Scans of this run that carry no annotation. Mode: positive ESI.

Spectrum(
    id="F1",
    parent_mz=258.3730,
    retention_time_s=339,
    peakList=[(103.9056,21),(134.9558,23),(163.1331,24),(171.1173,23),(187.0097,20),(188.9823,19),(190.9790,23),(193.0110,19),(194.1488,23),(207.1742,21),(220.1018,23),(224.0923,32),(231.1076,24),(232.9320,23),(237.1247,20),(240.1051,25),(240.1860,41),(240.2728,20),(242.0991,24),(249.1113,100),(250.1055,23),(256.2613,25)]
)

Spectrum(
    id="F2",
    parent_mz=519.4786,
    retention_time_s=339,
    peakList=[(159.0784,4),(182.0139,4),(225.0205,4),(260.9993,5),(262.9911,5),(442.2849,6),(450.2730,4),(468.3094,10),(469.3096,4),(482.2987,6),(484.1923,4),(485.2055,5),(486.1953,10),(486.3145,31),(487.1884,4),(487.3155,7),(504.2839,100),(505.2889,22),(506.2765,6),(510.2757,4),(516.2219,5),(517.3596,7)]
)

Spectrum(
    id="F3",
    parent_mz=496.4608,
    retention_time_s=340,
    peakList=[(131.0866,7),(147.1208,7),(149.0946,14),(159.0771,10),(177.0878,9),(184.0527,7),(195.0552,9),(213.0674,85),(226.0977,12),(244.1086,71),(337.2483,8),(415.7604,7),(426.2330,9),(450.2755,98),(464.2422,11),(468.2848,14),(482.3009,100),(483.3055,11),(493.2713,11),(493.3135,25),(494.2596,17),(494.3129,27)]
)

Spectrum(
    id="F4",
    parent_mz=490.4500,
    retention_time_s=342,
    peakList=[(135.0067,46),(205.0157,52),(251.1926,47),(266.8997,54),(285.2434,48),(288.9301,90),(333.2842,58),(363.7605,61),(415.0984,47),(420.1946,64),(431.3854,55),(438.2561,100),(442.1820,48),(454.2957,63),(456.2658,52),(460.2166,49),(460.3105,61),(471.3390,68),(472.7181,53),(484.5590,48),(487.2566,69),(488.2382,57)]
)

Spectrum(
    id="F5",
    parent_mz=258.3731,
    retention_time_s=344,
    peakList=[(118.8754,23),(134.9791,26),(172.0037,20),(179.1726,18),(179.9645,20),(180.9869,18),(186.0181,18),(189.1639,34),(195.1763,27),(198.9473,22),(202.1116,26),(214.9108,20),(217.1569,25),(219.0965,25),(220.1493,25),(236.1180,19),(239.2163,19),(240.2669,18),(249.1169,100),(250.1092,27),(256.2661,32),(256.2983,61)]
)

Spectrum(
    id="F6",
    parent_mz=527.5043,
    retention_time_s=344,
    peakList=[(450.2718,7),(451.2775,3),(452.2696,12),(508.2875,3),(524.2977,100),(525.2430,3),(525.3012,73)]
)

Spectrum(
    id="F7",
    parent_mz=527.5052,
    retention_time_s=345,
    peakList=[(450.2736,15),(451.2795,7),(452.2694,10),(453.2777,3),(506.2811,3),(523.2778,2),(524.2994,100),(525.3043,61)]
)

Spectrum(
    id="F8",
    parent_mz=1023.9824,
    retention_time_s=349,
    peakList=[(163.1336,5),(226.9506,5),(388.2951,5),(433.2577,5),(520.3049,5),(521.2889,5),(522.2946,100),(523.2988,23),(523.3491,6),(524.2996,34),(524.3716,6),(525.2456,5),(525.3085,16),(526.3085,14),(527.2986,13),(550.9015,7),(563.2296,5),(773.3715,5),(791.0687,5),(838.9979,5),(907.3085,5),(1021.5741,6)]
)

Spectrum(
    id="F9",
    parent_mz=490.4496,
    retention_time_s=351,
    peakList=[(490.2716,100)]
)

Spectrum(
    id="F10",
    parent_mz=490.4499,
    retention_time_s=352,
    peakList=[(490.2715,100)]
)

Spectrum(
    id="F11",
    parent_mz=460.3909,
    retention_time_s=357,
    peakList=[(95.0834,80),(146.0898,82),(189.0372,73),(201.0747,62),(219.0965,68),(243.9543,63),(271.1690,100),(286.2291,68),(286.9837,80),(288.9794,67),(289.1350,88),(315.1425,97),(329.2608,82),(349.3483,67),(359.1266,70),(367.8100,70),(376.8830,63),(406.2184,62),(414.6935,67),(427.2185,83),(440.1763,65),(440.7024,82)]
)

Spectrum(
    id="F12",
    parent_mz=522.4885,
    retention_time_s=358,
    peakList=[(144.9784,13),(310.2307,13),(372.2542,13),(381.3115,13),(428.1859,13),(440.2057,17),(442.2999,18),(450.2739,100),(451.2758,16),(452.2681,34),(459.5046,13),(468.3127,25),(476.1851,57),(477.1830,22),(478.1824,18),(486.3129,30),(494.2032,16),(498.4999,13),(504.2857,65),(505.2880,30),(506.2787,16),(520.2879,14)]
)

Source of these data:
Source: Cyanobacteria
Mass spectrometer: maXis
Preparation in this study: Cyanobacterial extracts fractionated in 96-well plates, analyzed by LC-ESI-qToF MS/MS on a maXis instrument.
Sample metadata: method: LC-ESI-qToF MS/MS, maXis
Dataset: Cyanobacteria
